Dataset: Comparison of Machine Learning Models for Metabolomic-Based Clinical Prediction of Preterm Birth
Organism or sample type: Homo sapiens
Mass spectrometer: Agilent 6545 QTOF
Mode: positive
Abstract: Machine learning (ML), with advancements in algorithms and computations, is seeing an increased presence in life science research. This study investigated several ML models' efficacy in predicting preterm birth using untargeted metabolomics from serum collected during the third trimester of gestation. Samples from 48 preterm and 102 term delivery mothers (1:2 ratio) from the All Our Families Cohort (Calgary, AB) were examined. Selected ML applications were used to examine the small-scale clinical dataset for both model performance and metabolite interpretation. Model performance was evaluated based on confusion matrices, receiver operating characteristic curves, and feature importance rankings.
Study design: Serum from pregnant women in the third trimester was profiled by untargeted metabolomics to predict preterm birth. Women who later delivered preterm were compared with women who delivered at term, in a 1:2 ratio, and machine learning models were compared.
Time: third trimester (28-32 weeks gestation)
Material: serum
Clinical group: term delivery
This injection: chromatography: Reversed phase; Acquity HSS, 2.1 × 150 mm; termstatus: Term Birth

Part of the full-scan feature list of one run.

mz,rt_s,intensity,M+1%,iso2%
118.046,155,2.0e3,-,-
92.535,155,1.5e3,-,-
101.079,157,3.0e3,-,-
228.089,157,1.5e3,-,-
240.101,159,1.3e3,-,-
203.052,159,1.5e3,-,-
159.065,159,9.3e2,-,-
173.080,160,1.9e3,-,-
158.117,160,4.4e3,10,-
90.091,160,3.2e3,-,-
204.123,161,1.4e3,-,-
239.077,161,1.1e3,-,-
261.058,161,1.8e3,-,-
285.177,161,1.2e3,-,-
133.105,162,1.6e3,-,-
114.091,162,2.0e3,-,-
125.071,163,4.6e3,9,-
181.093,164,1.2e3,-,-
180.102,164,8.6e2,-,-
186.073,164,1.2e3,-,-
187.094,165,2.2e3,-,-
186.956,165,9.5e2,-,-
184.066,166,3.2e3,-,-
326.242,166,1.1e3,-,-
205.044,166,4.4e3,10,-
125.059,166,1.5e3,-,-
145.035,166,1.1e3,-,-
146.041,167,7.9e2,-,-
295.126,167,1.3e3,-,-
120.531,167,1.1e3,-,-
261.120,167,2.7e3,17,-
240.122,168,1.1e3,-,-
193.094,168,8.3e2,-,-
185.042,169,1.7e3,-,-
225.081,169,8.2e2,-,-
184.040,169,5.1e3,-,-
176.070,169,1.3e3,-,-
155.118,169,8.1e2,-,-
202.143,169,5.6e3,14,-
334.172,169,2.6e3,19,-
224.126,169,1.1e3,-,-
185.078,170,3.3e3,-,-
216.123,170,1.2e3,-,-
321.141,170,3.3e3,15,-
307.161,170,2.0e3,17,-
299.159,170,1.6e3,17,-
147.052,170,2.7e3,-,-
240.083,170,1.6e3,-,-
182.079,170,1.4e3,-,-
239.088,171,7.9e2,-,-
320.157,171,4.6e3,-,-
218.174,171,1.0e3,-,-
233.099,171,9.2e2,-,-
246.103,171,8.0e2,-,-
197.078,172,3.1e3,-,-
171.062,172,2.5e3,-,-
123.091,172,1.6e3,-,-
167.067,173,4.2e3,-,-
130.065,173,1.5e3,-,-
224.089,173,1.3e3,-,-
152.107,173,1.0e3,-,-
144.101,173,8.1e2,-,-
158.002,173,2.5e3,-,-
212.128,173,1.4e3,-,-
228.085,173,1.1e3,-,-
200.071,174,1.3e3,-,-
255.083,174,1.1e3,-,-
342.154,174,8.0e2,-,-
125.986,174,5.6e3,-,-
156.102,174,9.0e2,-,-
302.146,174,2.3e3,18,-
222.079,175,5.0e3,-,-
199.057,175,1.0e3,-,-
184.169,175,2.5e3,15,-
102.091,175,8.9e2,-,-
259.074,176,2.9e3,14,-
155.068,176,9.2e2,-,-
164.068,177,2.3e3,-,-
219.053,177,1.6e3,-,-
212.148,177,1.5e3,-,-
116.070,177,2.3e3,-,-
122.964,177,1.7e3,-,-
233.076,177,1.4e3,-,-
181.047,178,1.8e3,-,-
125.106,178,9.6e2,-,-
220.116,179,1.3e3,-,-
138.053,179,2.9e3,-,-
242.099,179,1.7e3,-,-
379.710,179,3.0e3,47,-
195.063,179,1.8e3,-,-
273.093,179,1.5e3,-,-
176.068,179,8.9e2,-,-
223.095,179,8.2e2,-,-
206.138,180,1.4e3,-,-
147.030,180,2.1e3,-,-
170.045,180,1.4e3,-,-
231.083,180,5.5e3,10,-
192.026,180,1.7e3,-,-
395.177,180,1.0e3,-,-
121.520,180,8.0e2,-,-
437.310,181,1.8e3,27,-
95.012,181,1.5e3,-,-
223.057,181,1.3e3,-,-
180.063,181,2.0e3,-,-
249.064,181,1.0e3,-,-
207.024,181,1.0e3,-,-
178.122,181,8.9e2,-,-
305.119,181,1.4e3,-,-
289.124,181,1.3e3,-,-
146.117,181,9.2e2,-,-
387.199,182,8.1e2,-,-
232.154,182,4.0e3,-,-
203.088,182,1.8e3,-,-
218.138,182,1.1e3,-,-
291.131,182,1.0e3,-,-
239.137,183,5.5e3,12,-
238.106,183,1.2e3,-,-
171.099,184,3.3e3,-,-
176.073,184,2.7e3,-,-
183.073,184,2.5e3,-,-
257.099,184,4.9e3,-,-
212.090,184,1.2e3,-,-
254.099,184,9.9e2,-,-
247.128,184,7.8e2,-,-
227.052,184,7.8e2,-,-
201.073,185,4.2e3,-,-
170.117,185,2.0e3,-,-
265.023,185,8.7e2,-,-
229.069,185,5.7e3,9,-
271.040,185,4.1e3,9,-
130.526,185,3.1e3,-,-
151.039,185,2.6e3,10,-
156.037,185,1.3e3,-,-
337.172,185,1.1e3,-,-
185.078,185,3.5e3,-,-
110.012,185,1.9e3,-,-
293.146,185,1.6e3,-,-
239.088,185,1.2e3,-,-
409.243,185,9.0e2,-,-
279.130,186,1.7e3,-,-
90.976,186,8.7e2,-,-
169.096,186,2.1e3,-,-
144.102,186,2.0e3,-,-
235.079,187,8.6e2,-,-
163.034,187,8.8e2,-,-
261.121,187,4.0e3,-,-
201.109,187,1.6e3,-,-
186.112,187,9.0e2,-,-
172.133,187,2.8e3,14,-
194.117,187,8.1e2,-,-
251.055,188,2.1e3,-,-
170.081,188,1.3e3,-,-
144.080,188,1.2e3,-,-
282.130,188,9.3e2,-,-
224.089,189,3.2e3,-,-
87.028,189,1.3e3,-,-
107.541,189,1.1e3,-,-
219.053,189,4.6e3,11,-
173.080,190,1.5e3,-,-
124.075,190,8.5e2,-,-
471.229,190,8.3e2,-,-
227.138,190,3.9e3,12,-
207.023,190,1.4e3,-,-
242.100,191,1.9e3,-,-
319.162,191,5.7e3,-,-
258.206,191,1.1e3,-,-
235.055,191,8.2e2,-,-
108.044,191,1.2e3,-,-
155.069,191,9.7e2,-,-
137.060,191,7.8e2,-,-
287.109,192,4.1e3,14,-
146.117,192,1.7e3,-,-
183.099,192,8.6e2,-,-
126.055,192,2.5e3,-,-
247.114,192,1.9e3,-,-
168.100,192,1.5e3,-,-
193.083,192,1.1e3,-,-
100.112,192,9.2e2,-,-
185.128,192,4.1e3,12,-
231.083,192,2.3e3,-,-
221.089,193,2.9e3,-,-
211.093,193,4.6e3,-,-
348.188,193,8.3e2,-,-
208.094,193,3.6e3,12,-
142.086,193,9.3e2,-,-
279.100,193,8.6e2,-,-
101.950,194,1.0e3,-,-
334.172,194,1.5e3,-,-
143.070,195,2.1e3,-,-
153.052,195,1.4e3,-,-
165.052,195,1.2e3,-,-
214.143,195,9.8e2,-,-
142.976,195,7.9e2,-,-
102.033,195,1.0e3,-,-
140.143,195,9.7e2,-,-
165.112,195,5.2e3,9,-
175.034,195,2.4e3,-,-
276.143,195,1.7e3,18,-
103.075,195,9.5e2,-,-
290.146,195,8.5e2,-,-
201.073,196,3.4e3,11,11
249.064,196,1.4e3,-,-
164.068,196,1.3e3,-,-
182.138,196,1.3e3,-,-
323.156,196,4.1e3,18,-
944.355,196,1.2e3,53,-
244.128,196,9.3e2,-,-
140.107,196,7.9e2,-,-
283.164,196,2.6e3,16,-
491.655,196,2.5e3,42,-
472.682,196,1.5e3,39,-
335.157,196,1.4e3,22,-
169.017,196,1.2e3,-,-
966.338,197,1.4e3,37,-
302.128,197,1.0e3,-,-
189.075,197,1.7e3,-,-
258.169,198,2.3e3,16,-
250.104,198,1.7e3,18,-
273.130,198,1.2e3,-,-
209.078,198,4.4e3,12,-
191.092,198,2.9e3,-,-
197.128,199,1.1e3,-,-
200.096,199,7.8e2,-,-
199.058,199,4.4e3,-,-
225.073,199,3.3e3,14,-
269.119,199,2.0e3,-,-
104.008,199,1.2e3,-,-
179.085,199,9.4e2,-,-
180.101,200,1.1e3,-,-
582.297,200,2.2e3,28,-
289.124,200,1.3e3,-,-
61.007,201,1.1e3,-,-
222.111,201,1.1e3,-,-
115.075,201,9.6e2,-,-
182.079,201,2.7e3,-,-
277.117,201,1.8e3,-,-
247.048,201,1.8e3,-,-
167.997,201,9.0e2,-,-
196.095,201,8.1e2,-,-
207.060,201,5.0e3,10,-
127.074,201,3.5e3,-,-
367.148,201,3.2e3,22,8
351.151,201,1.9e3,18,-
191.029,201,1.1e3,-,-
145.086,201,9.2e2,-,-
432.209,202,3.6e3,-,-
485.356,202,1.1e3,-,-
243.182,202,4.0e3,31,-
225.109,202,3.3e3,-,-
334.172,202,2.1e3,19,-
241.068,202,2.0e3,26,-
163.034,202,2.0e3,-,-
275.085,202,1.1e3,-,-
184.097,202,4.2e3,-,-
425.188,202,2.0e3,27,-
254.138,202,1.0e3,-,-
202.107,203,3.3e3,-,-
367.182,203,2.6e3,-,-
120.080,203,2.0e3,-,-
170.081,203,1.7e3,-,-
437.310,203,8.9e2,34,-
395.177,203,1.6e3,-,-
316.162,203,1.0e3,-,-
178.083,203,3.2e3,-,-
321.141,203,3.1e3,16,-
299.159,203,1.5e3,-,-
156.987,203,9.7e2,-,-
249.156,203,8.8e2,-,-
227.088,204,6.0e3,14,-
323.100,204,1.4e3,-,-
237.109,204,8.6e2,-,-
233.089,204,1.9e3,-,-
256.175,205,2.8e3,13,-
139.051,205,2.5e3,-,-
223.143,205,1.4e3,-,-
548.378,205,1.1e3,-,-
89.059,205,1.9e3,-,-
87.028,205,1.9e3,-,-
569.290,205,1.6e3,33,-
111.044,205,1.5e3,-,-
117.091,205,1.3e3,-,-
145.017,205,1.1e3,-,-
133.051,205,1.0e3,-,-
173.018,205,1.3e3,-,-
107.541,205,9.8e2,-,-
219.053,206,3.7e3,11,-
73.064,206,2.2e3,-,-
172.133,206,1.4e3,-,-
144.102,206,2.2e3,-,-
167.002,206,1.5e3,-,-
346.173,206,1.1e3,-,-
307.161,206,9.8e2,-,-
117.102,206,2.1e3,-,-
180.063,206,1.6e3,-,-
267.133,207,2.6e3,-,-
241.154,207,1.4e3,-,-
420.209,207,1.1e3,-,-
478.250,207,4.6e3,23,-
200.127,207,1.8e3,-,-
221.170,207,1.1e3,-,-
122.025,207,8.7e2,-,-
409.186,207,4.8e3,23,-
142.065,207,2.4e3,-,-
115.054,207,2.3e3,-,-
160.075,207,2.0e3,16,-
462.219,207,1.1e3,-,-
406.193,207,1.0e3,-,-
297.091,207,8.4e2,-,-
130.065,208,4.5e3,11,-
143.072,208,4.3e3,-,-
117.057,208,3.1e3,-,-
302.146,208,2.7e3,-,-
91.054,208,2.0e3,-,-
379.182,208,1.6e3,-,-
113.512,208,8.6e2,-,-
249.061,208,2.9e3,-,-
543.294,208,2.0e3,-,-
289.048,208,1.6e3,-,-
635.324,208,1.3e3,29,-
195.063,208,1.1e3,-,-
447.132,208,8.9e2,-,-
633.309,208,8.4e2,-,-
203.053,208,2.3e3,-,-
270.095,208,1.5e3,-,-
335.090,208,9.3e2,-,-
531.277,208,8.7e2,41,-
301.124,209,2.2e3,-,-
373.191,209,1.6e3,-,-
266.099,209,1.0e3,-,-
432.219,209,1.7e3,-,-
304.161,209,8.2e2,-,-
515.282,209,3.1e3,29,-
238.106,209,1.6e3,-,-
401.214,209,8.3e2,-,-
464.235,210,2.2e3,21,-
200.090,210,2.0e3,-,-
197.128,210,1.6e3,-,-
498.267,210,7.9e2,-,-
114.091,210,2.5e3,-,-
143.106,210,8.6e2,-,-
289.124,210,5.1e3,12,-
269.098,211,3.4e3,-,-
172.052,211,3.0e3,-,-
321.150,211,1.6e3,-,-
174.050,211,1.3e3,-,-
299.113,211,9.6e2,-,-
189.123,211,1.0e3,-,-
237.159,211,1.4e3,-,-
262.105,211,8.0e2,-,-
240.122,212,2.7e3,-,-
209.137,212,1.6e3,-,-
168.064,212,1.1e3,-,-
258.107,212,9.5e2,-,-
233.063,212,1.6e3,-,-
199.156,212,1.4e3,33,-
602.312,212,1.3e3,41,-
173.107,212,1.1e3,-,-
177.050,212,1.0e3,-,-
102.091,212,9.2e2,-,-
153.091,212,9.2e2,-,-
388.182,212,8.7e2,-,-
115.075,213,1.2e3,-,-
167.067,213,2.3e3,-,-
111.080,213,8.0e2,-,-
418.226,213,4.2e3,19,-
337.172,213,2.3e3,-,-
319.162,214,6.0e3,-,-
271.114,214,2.4e3,-,-
95.049,214,7.8e2,-,-
150.043,214,1.4e3,-,-
96.520,214,1.3e3,-,-
210.043,214,1.1e3,-,-
153.052,214,3.6e3,8,-
261.142,214,3.5e3,13,-
105.525,214,3.3e3,-,-
305.096,214,3.0e3,13,-
131.036,214,2.2e3,-,-
327.078,214,1.9e3,-,-
261.064,214,1.5e3,-,-
291.133,214,1.4e3,-,-
103.590,214,1.2e3,-,-
226.015,214,1.2e3,-,-
193.046,214,8.9e2,-,-
56.049,214,8.5e2,-,-
575.302,214,8.4e2,-,-
240.158,214,7.9e2,-,-
261.124,215,3.8e3,15,-
545.292,215,3.7e3,-,-
113.059,215,3.7e3,-,-
126.091,215,2.1e3,-,-
543.286,215,3.6e3,-,-
617.313,215,2.4e3,33,-
148.112,215,2.1e3,-,-
299.145,215,1.0e3,-,-
582.297,215,9.6e2,36,-
165.138,215,1.4e3,-,-
433.212,215,1.2e3,-,-
267.081,215,9.3e2,-,-
158.117,216,3.3e3,-,-
200.127,216,1.6e3,-,-
